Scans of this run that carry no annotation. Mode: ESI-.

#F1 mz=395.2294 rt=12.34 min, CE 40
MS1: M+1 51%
strong	302.284	59.014	155.807	129.906

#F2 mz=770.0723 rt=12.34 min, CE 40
strong	96.010	281.907	114.178	98.359	57.860	60.150	107.789

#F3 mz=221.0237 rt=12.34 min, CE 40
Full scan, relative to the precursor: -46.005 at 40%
strong	221.023
medium	89.002
weak	59.014	203.011	175.819

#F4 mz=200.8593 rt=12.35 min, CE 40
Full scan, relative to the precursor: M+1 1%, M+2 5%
strong	99.926	200.860
medium	59.014

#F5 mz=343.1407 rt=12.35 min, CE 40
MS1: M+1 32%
strong	343.141	302.306	202.962	302.274	99.926	88.955	101.138	211.820

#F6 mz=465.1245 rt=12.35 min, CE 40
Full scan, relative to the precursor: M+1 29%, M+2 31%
strong	116.930	131.199	458.741	79.759	56.658	125.807	406.876	51.230	52.088

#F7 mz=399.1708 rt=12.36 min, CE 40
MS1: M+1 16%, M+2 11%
strong	154.948
medium	399.169	172.958
weak	193.146	142.008

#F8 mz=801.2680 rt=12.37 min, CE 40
strong	302.290	96.010	127.052	128.036	129.067	681.748	224.105	454.832	671.936	110.025	341.798	349.737	358.360

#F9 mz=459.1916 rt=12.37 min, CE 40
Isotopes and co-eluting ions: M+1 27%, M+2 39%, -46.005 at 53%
strong	299.719	79.922	246.829	382.311	400.984	109.843

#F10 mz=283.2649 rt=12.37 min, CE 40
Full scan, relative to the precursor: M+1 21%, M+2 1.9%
strong	283.265
weak	283.192	283.341	283.160	283.205

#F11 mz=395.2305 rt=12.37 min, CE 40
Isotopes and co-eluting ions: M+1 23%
strong	59.014	302.311	280.124	360.015	280.160	155.162	96.991

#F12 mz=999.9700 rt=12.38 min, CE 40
strong	302.306	118.877	91.060	101.957

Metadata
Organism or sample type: Mus musculus
MS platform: Thermo Q Exactive HF hybrid Orbitrap
Genotype: FMR1 knockout
Material: anterior cingulate cortex
Sample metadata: treatment: KO; chromatography: Reversed phase; Thermo Hypersil GOLD aQ (100 x 2.1mm,1.9um); sample source: Anterior Cingulate Cortex
Study: Metabolic analysis of Anterior Cingulate Cortex in two Autism Spectrum Disorder mouse models
